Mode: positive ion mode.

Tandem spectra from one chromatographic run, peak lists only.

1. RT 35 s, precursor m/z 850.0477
- large: 807.9993
- medium: 809.0085
- small: 245.9391 175.9905 317.9373 676.9753 228.9127 563.9750 543.9890 675.9950 734.4609 248.9123 655.9576 695.9884 125.9939 432.0079 693.8881 810.0029 167.9539 237.9684 244.9192 325.9339 253.0387 258.9291 652.4465 469.8621 808.1118 154.9978 185.9498 226.9135 543.9272 198.9580 225.9271 412.9182 210.9235 227.9456

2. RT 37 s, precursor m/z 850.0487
- large: 808.0043
- medium: 808.9989 675.9866
- small: 850.0545 246.9155 231.9001 411.9479 563.9481 207.0555 523.9548 256.9650 288.0143 359.9112 182.9802 236.9622 266.9382 347.9823 225.9288 245.9310 235.9778 246.8802 381.9496 228.9323 230.9340 249.9138 568.2643 550.0203 555.0116 620.0491 263.9508 635.9857 162.9616 189.9492 360.9330 451.9607 676.9778

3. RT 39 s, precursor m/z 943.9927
- large: 943.9888
- small: 528.0546 328.9685 170.0775 381.9937 516.0621 819.8004 809.1331 762.0066 870.0666 403.9966 739.1572 866.9183 186.9532

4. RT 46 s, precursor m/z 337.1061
- large: 337.1057
- medium: 122.0776
- small: 226.0502 276.0717 207.0496 134.0604 265.0972 272.1641 163.0326 167.9876 245.9586 309.9013 272.3149 271.1026 132.9854 228.7950

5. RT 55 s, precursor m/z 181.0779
- large: 124.0504 141.9558 159.9703 135.0026 103.0391 90.9519 179.1844 121.0814 169.9928 140.0004 132.9341 164.9543 124.0274 155.0024
- medium: 141.9339 142.0588 123.0802 163.1509 177.9788 98.0577

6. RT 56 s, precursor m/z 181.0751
- large: 181.0728
- medium: 105.0274 120.0579 113.9629 124.0498 125.0553 142.0623 163.0345
- small: 88.9516 129.0191 139.9702 124.9569 154.0901 162.0895 157.9724 158.0056 116.9872

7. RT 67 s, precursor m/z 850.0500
- large: 807.9969
- medium: 809.0151 850.0452
- small: 675.9786 185.9451 182.9654 227.9218 360.9392 807.9174 328.9729 410.9600 563.9799 695.9647 246.9176 557.9088 655.9399 229.9155 401.9633 243.9329 263.8876 169.9782 258.9637 641.7910 693.9725 161.9464 250.9132 264.7179 315.9781 411.9489 633.4984 155.9816 200.9826 230.9249 635.9582 245.9212 655.9742

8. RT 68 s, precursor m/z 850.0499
- large: 807.9990
- medium: 563.9642 809.0131 675.9852 245.9371 693.9824
- small: 319.9305 317.9337 227.9283 543.9731 713.5644 431.9479 806.5019 133.9824 745.8276 389.9295 461.0117 584.8496 266.9398 245.9125 246.9333 315.9538 355.9491 154.9964 164.0283 185.9461 230.9256 677.9174 699.0031 258.9395 501.0024 695.9832 226.9324 315.9234 493.6674 515.9662

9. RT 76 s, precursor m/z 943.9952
- large: 943.9987
- medium: 450.7869
- small: 684.8205 941.9605 224.9090 682.0705 722.5421 787.5419 516.8259 454.9261 234.9796 810.5916 324.9278 665.9874 270.8252 605.6036 245.9317 623.8474

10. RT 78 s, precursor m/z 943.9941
- large: 943.9999
- small: 203.0570 529.6998 652.9412 494.6865 247.9216 186.9737 705.7042 211.0980 365.9730 560.0285 431.9946 623.1219 792.6947 903.4780 425.7189 526.8106 722.2740 844.0386 615.3305 342.9252 747.6643 725.6764 712.8624

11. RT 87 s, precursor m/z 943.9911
- large: 943.9886
- medium: 211.1019 342.9333 507.5016
- small: 108.0438 922.0481 533.6837 432.8726 521.9495 653.8597 405.0155 383.8669 811.8702 461.9975 375.7978 789.9819

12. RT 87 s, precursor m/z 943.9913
- large: 943.9908
- medium: 499.0129
- small: 718.8107 132.9848 260.9664 339.7932 339.9121 694.8586 257.0499 940.9743 345.8338 425.1198 425.8977 141.0131 413.8832 527.7606 323.1285 414.1425 360.9042 510.7525

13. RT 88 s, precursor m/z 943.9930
- large: 943.9891
- medium: 677.9832 247.9154 516.7825
- small: 196.9468 293.9871 941.5326 459.8750 656.8447 735.8414 301.0662 224.8751 425.1218 570.9563 342.9452 509.9536 232.9198 269.1372 554.7371 664.7816 848.8474 902.0054

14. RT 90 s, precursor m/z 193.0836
- large: 193.0834
- medium: 104.9004 135.1175
- small: 167.0726 148.0709

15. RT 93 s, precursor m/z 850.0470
- large: 808.0053
- medium: 808.9990 245.9392 675.9880 246.9152
- small: 276.9699 319.9316 248.9179 850.0483 543.9556 563.9724 453.1698 695.9655 335.9475 328.9781 503.9746 182.9773 207.9258 263.9522 264.9310 232.9272 247.9328 542.9616 167.9395 451.9586 713.7936 720.6619 808.4839 212.9184 287.9468 297.9394 508.0007 571.0159 354.4391 503.9459 523.9290

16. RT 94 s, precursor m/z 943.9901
- large: 943.9913
- small: 284.9654 298.0081 823.3372 941.4796 319.9362 477.1653 249.8978 460.3109 901.9941 507.5044 691.5109 942.2831 872.0301 312.8289 302.1010 742.7754 906.2681 324.8202 448.9602 185.9487 545.9519 650.0045 716.0424 902.5741 758.7209 869.5486 212.9149 294.9244 444.8427 881.9722 681.0527

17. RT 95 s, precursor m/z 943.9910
- large: 943.9894
- medium: 941.0010
- small: 334.9871 451.1361 395.4816 483.7852 255.0763 545.9407 344.8957 452.0091 398.9745 807.6658 413.9121 446.8484 836.8232 247.9344 95.0085 229.9211 507.4930 610.9819 902.9833 770.0139 903.0465 563.7502 745.7975 767.6487 776.4592 561.8644 619.8962 724.5225 557.9315 677.9504 790.0030 732.6572 709.8210 924.4283

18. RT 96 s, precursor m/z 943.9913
- large: 944.0013
- medium: 901.9966 383.8605 440.7532 543.9696 658.9254 559.0842
- small: 520.6897 524.8026 414.8540 565.9827 926.4472 544.7982 552.7099 789.8300 572.8685 618.7158 912.0139

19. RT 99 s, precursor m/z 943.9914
- large: 943.9924
- medium: 940.9798
- small: 176.0064 858.4554 655.9709 414.1393 706.6252 627.7621 829.7772 284.9980 697.7193 280.8552 377.8455 504.8722 227.0545 789.9667 238.1521 669.8171 797.7810

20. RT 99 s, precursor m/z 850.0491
- large: 807.9994
- medium: 809.0038 850.0527
- small: 246.9196 675.9839 693.9899 317.9339 227.9341 247.9414 175.9886 266.9214 230.9191 228.8992 135.9739 225.9324 765.9744 232.9186 329.9665 212.9167 808.0974 228.9337 505.9618 563.9618 574.9977 655.9830 671.7774 244.9220 320.9118 356.8192 482.8873 583.9736 115.0329 207.9587 221.9524 305.9148 154.9876

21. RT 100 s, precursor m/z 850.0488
- large: 808.0000
- medium: 809.0057 245.9370
- small: 563.9659 810.0081 850.0378 675.9853 167.9220 676.9886 212.9080 543.9571 321.9366 179.0466 317.9238 809.0654 676.4813 583.9804 244.9586 347.9984 292.9054 526.8171 655.9531 676.9509 184.9693 449.9573 451.9684 131.9555 140.0671 597.8099 187.9527 229.9237 230.9228 247.9345 348.9847 357.9564 481.9916

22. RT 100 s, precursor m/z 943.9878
- large: 943.9803
- medium: 545.9412 783.4868 572.8021 214.9584 480.7745
- small: 453.2066 496.9465 715.7658 467.2415 574.7464 902.9756 745.8034 566.7947 779.0302 251.1211 755.7300 617.0807 784.4313 235.9787 626.5494 602.8477 697.6212 434.9284

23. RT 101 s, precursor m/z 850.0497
- large: 808.0036
- medium: 850.0516 675.9735 175.9889 246.9202
- small: 808.9962 676.9895 693.9924 245.9391 319.9293 241.9457 247.9311 185.9517 230.9055 543.9749 810.0057 236.9651 514.6744 250.9085 299.9268 339.9442 541.9612 207.9402 225.9230 177.9795 254.9712 243.9423 532.7253 560.7170 208.9062 287.9709 337.9486 474.8338 357.9048 245.9167 349.9093

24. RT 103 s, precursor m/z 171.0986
- large: 171.0974
- medium: 139.0521 147.0164 113.0207 112.1126 137.1358
- small: 123.9830 146.0268 84.9674 116.0042 131.9291

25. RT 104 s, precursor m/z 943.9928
- large: 943.9980
- medium: 545.9432
- small: 940.9752 343.7669 523.9460 547.9786 508.0129 236.9561 355.9606 382.9201 639.8792 787.5843 520.7330 568.8315 901.9911 618.7723

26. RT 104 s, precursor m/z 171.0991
- large: 171.1001
- small: 124.0813 149.9846

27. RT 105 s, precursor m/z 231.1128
- large: 158.0981 214.0855 231.1147 188.0682
- medium: 144.0795 159.0959 207.1391 116.0760 156.0774 132.1018 158.0492
- small: 118.0666 154.0671 115.0223 143.0735 215.0938 132.0848 168.0767 185.1048 209.9986 189.0676 172.0718 195.0602 102.0535

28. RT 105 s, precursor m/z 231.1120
- large: 158.0975 214.0875
- medium: 156.0815 130.0638 159.0994 154.0585 157.0846 187.1338
- small: 209.1428 142.0667 188.0678 143.0729 146.0941 130.0219 190.0749 134.9897 129.0536 140.0031 169.0871 195.0930 105.0329 132.0814 155.1052 173.0793 196.0718

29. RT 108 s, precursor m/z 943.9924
- large: 943.9924
- medium: 441.7754 507.5423 564.0291 319.9349
- small: 250.9080 218.8761 929.4221 200.9371 250.9530 364.8580 609.8412 312.8802 545.9725 591.8245 493.8409 635.0463 766.6509 478.7913 845.4529 409.0167 637.9280 274.8654

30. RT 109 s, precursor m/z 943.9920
- large: 943.9936
- medium: 940.9822
- small: 408.8498 545.9423 788.0930 241.1070 354.7696 789.9567 941.4921 574.7150 669.2800 294.9377 709.8510 836.0353 749.7975 923.9797 510.7587 664.9581 492.6827 901.9380 901.9848

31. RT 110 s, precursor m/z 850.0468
- large: 807.9998
- medium: 808.9942 675.9777 245.9325 655.9694 228.9100
- small: 850.0546 339.9407 250.9077 810.0037 257.9622 157.9896 390.9799 712.7824 243.9419 319.9299 149.9519 185.9441 356.8019 501.0090 681.5637 706.0416 626.3580 676.9832 227.9251 246.9169 299.9302 471.9783 563.9514 728.2920 359.9501 210.9190 433.9911 563.9214 183.9540 230.9457

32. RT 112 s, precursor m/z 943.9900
- large: 943.9928
- medium: 146.0048
- small: 476.9031 661.7101 507.4978 168.0385 332.8399 341.9384 536.9045 451.5014 566.7835 812.6183 663.7760 752.7665 512.0936 565.9647 279.1499 543.9537

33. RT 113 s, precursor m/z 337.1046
- large: 337.1060
- small: 280.1534 297.0619 117.0693 253.1434 198.9902 321.1583 167.1082 273.1854 215.0982 161.1084 332.1450 278.8719 262.9313

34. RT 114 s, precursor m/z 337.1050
- large: 337.1053
- small: 159.0641 335.1461 80.9465 276.9008 260.9073 276.8803 278.9549 328.1066 335.1185 256.0355

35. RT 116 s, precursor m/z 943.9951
- large: 177.0078 383.9207 887.3556 488.9003 941.4590 440.9316 756.6252 434.8289 789.9380 828.6516 791.8603 438.0789 877.4805 662.8521

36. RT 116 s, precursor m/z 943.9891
- large: 943.9896
- medium: 185.0032 940.9858 620.8842 139.9871 245.9593 566.9431
- small: 685.8319 753.3177 881.9746 247.9364 903.0220 349.9483 412.7867 225.1344 660.6317 676.6798 494.9572 570.9836

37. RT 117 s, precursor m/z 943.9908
- large: 943.9951
- medium: 245.9368 438.8922
- small: 362.0861 567.0913 760.6017 433.9030 695.7329 706.9101 718.5930 790.4694 854.6245 154.9293 461.1140 786.8832 455.7142 931.7461 832.5104

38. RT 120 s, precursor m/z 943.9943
- large: 943.9866
- medium: 516.5302 941.4807
- small: 525.9787 552.8579 286.9960 244.9285 597.7681 738.3575 627.9562 376.8389 540.8639 754.7198

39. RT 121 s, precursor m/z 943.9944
- large: 943.9913
- small: 911.6628 730.9816 941.0122 271.9893 677.4670 586.7330 474.9625 624.9398 698.9398 583.9838 416.0429 940.9587 884.5189 321.0129 407.9501 882.1974 544.7568 586.8676

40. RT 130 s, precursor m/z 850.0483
- large: 808.0012
- medium: 245.9346 809.0055
- small: 675.9756 655.9886 431.9470 227.9382 248.9144 809.9975 134.9754 334.1294 471.9622 299.9136 254.9709 262.9943 266.9341 340.9237 592.8533 233.9851 337.9418 575.1155 808.9142 185.9427 232.9180 241.9492 341.9590 246.9213 451.9574 657.9651 175.9842 307.0795 541.9577 181.9543 563.9679 767.1550 295.9323
